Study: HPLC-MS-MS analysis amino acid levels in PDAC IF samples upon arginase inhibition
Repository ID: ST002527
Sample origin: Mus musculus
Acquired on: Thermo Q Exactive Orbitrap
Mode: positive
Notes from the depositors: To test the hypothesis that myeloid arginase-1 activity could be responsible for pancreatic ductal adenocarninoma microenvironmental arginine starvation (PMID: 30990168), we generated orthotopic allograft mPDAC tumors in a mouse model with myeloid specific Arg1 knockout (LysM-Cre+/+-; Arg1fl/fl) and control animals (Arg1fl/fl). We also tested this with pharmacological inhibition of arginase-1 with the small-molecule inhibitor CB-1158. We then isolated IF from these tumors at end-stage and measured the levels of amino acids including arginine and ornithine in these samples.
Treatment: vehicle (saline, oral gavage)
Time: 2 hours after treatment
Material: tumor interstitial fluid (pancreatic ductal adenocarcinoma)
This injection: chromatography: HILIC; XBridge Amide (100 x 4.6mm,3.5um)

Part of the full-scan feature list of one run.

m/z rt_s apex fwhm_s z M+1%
235.1537 224 3.9e5 8 - -
441.1304 224 3.6e5 7 - -
316.2114 224 3.6e5 10 - -
190.1258 224 2.6e5 8 - -
252.1804 224 2.5e5 8 - -
252.1359 224 1.7e5 7 - -
283.1173 224 1.6e5 10 - -
254.2476 224 1.2e5 7 - -
461.2271 224 1.0e5 6 - -
236.1621 224 9.6e4 7 - -
247.1441 224 9.2e4 7 - -
319.0576 224 8.3e4 8 - -
230.2023 224 7.9e4 8 - -
244.2270 224 7.0e4 10 - -
151.0864 224 6.3e4 6 - -
471.3389 224 6.2e4 6 - -
101.0597 224 6.2e4 10 - -
233.0784 224 5.9e4 6 - -
447.3440 224 5.6e4 8 - -
449.3087 224 5.3e4 7 - -
228.2318 224 5.0e4 9 - -
206.0773 224 4.7e4 6 - -
485.3565 225 3.0e5 11 1 23
166.0861 225 2.5e5 10 - -
371.0466 225 2.3e5 7 - -
200.1643 225 1.4e5 11 - -
390.0707 225 1.2e5 7 - -
221.1382 225 1.2e5 10 - -
240.2319 225 1.1e5 7 - -
303.2314 225 9.4e4 4 - -
238.1646 225 9.2e4 9 - -
149.0596 225 8.7e4 10 - -
273.1095 225 7.7e4 6 - -
244.1540 225 7.7e4 6 - -
211.0963 225 7.1e4 9 - -
415.2908 225 6.0e4 8 - -
115.0753 225 5.1e4 23 - -
442.3005 225 4.3e4 13 - -
394.3140 225 4.1e4 7 - -
384.2950 227 7.4e4 6 - -
494.5651 227 5.0e4 4 - -
146.0599 228 3.8e4 15 - -
198.1276 230 1.1e5 18 - -
243.1828 230 6.5e4 10 - -
100.0392 230 3.9e4 16 - -
86.0236 230 3.5e4 10 - -
494.3415 231 3.7e4 10 - -
477.4195 233 1.8e5 9 1 31
216.1955 233 6.9e4 25 - -
486.3266 233 3.6e4 12 - -
90.0913 234 3.2e5 17 - -
184.0732 234 1.6e5 12 - -
264.1804 234 8.0e4 18 - -
124.9997 234 5.3e4 12 - -
186.1487 234 4.3e4 16 - -
449.3882 236 9.8e4 7 - -
398.7610 236 6.8e4 9 - -
402.3933 236 6.4e4 9 - -
443.3079 236 5.2e4 9 - -
309.2266 236 3.5e4 13 - -
251.1851 237 6.3e5 12 1 11
419.1694 237 3.7e5 10 1 23
436.1958 237 2.5e5 10 - -
191.1275 237 8.6e4 14 - -
465.3207 237 7.2e4 7 2 45
487.3342 237 5.9e4 10 2 51
388.3930 237 5.5e4 6 - -
268.2116 237 5.4e4 18 - -
330.3362 238 7.0e5 9 1 21
425.1369 238 5.0e5 16 1 25
414.2146 238 4.8e5 6 - -
437.1925 238 4.7e5 6 1 27
434.3117 238 3.4e5 6 1 25
411.2500 238 3.2e5 6 - -
438.3358 238 2.6e5 7 1 24
212.2007 238 2.3e5 10 - -
289.1409 238 2.3e5 10 - -
398.2404 238 1.8e5 6 - -
395.2760 238 1.7e5 6 - -
273.1670 238 1.6e5 10 - -
401.1587 238 1.1e5 10 1 24
283.1173 238 1.1e5 10 - -
409.1613 238 8.8e4 9 - -
229.1433 238 8.4e4 18 - -
229.0834 238 6.9e4 9 - -
339.2311 238 6.3e4 7 - -
458.4197 238 6.3e4 10 - -
428.2845 238 6.0e4 10 - -
208.1542 238 5.5e4 10 - -
471.3071 238 5.4e4 6 - -
315.2748 238 5.2e4 7 - -
288.1493 238 4.9e4 16 - -
162.0547 238 4.9e4 9 - -
340.2332 238 4.4e4 9 - -
257.2222 238 4.3e4 7 - -
494.4041 238 4.0e4 6 - -
207.1234 238 3.3e4 15 - -
445.2327 240 5.6e5 9 1 28
316.3205 240 4.0e5 9 1 20
466.1743 240 3.1e5 9 - -
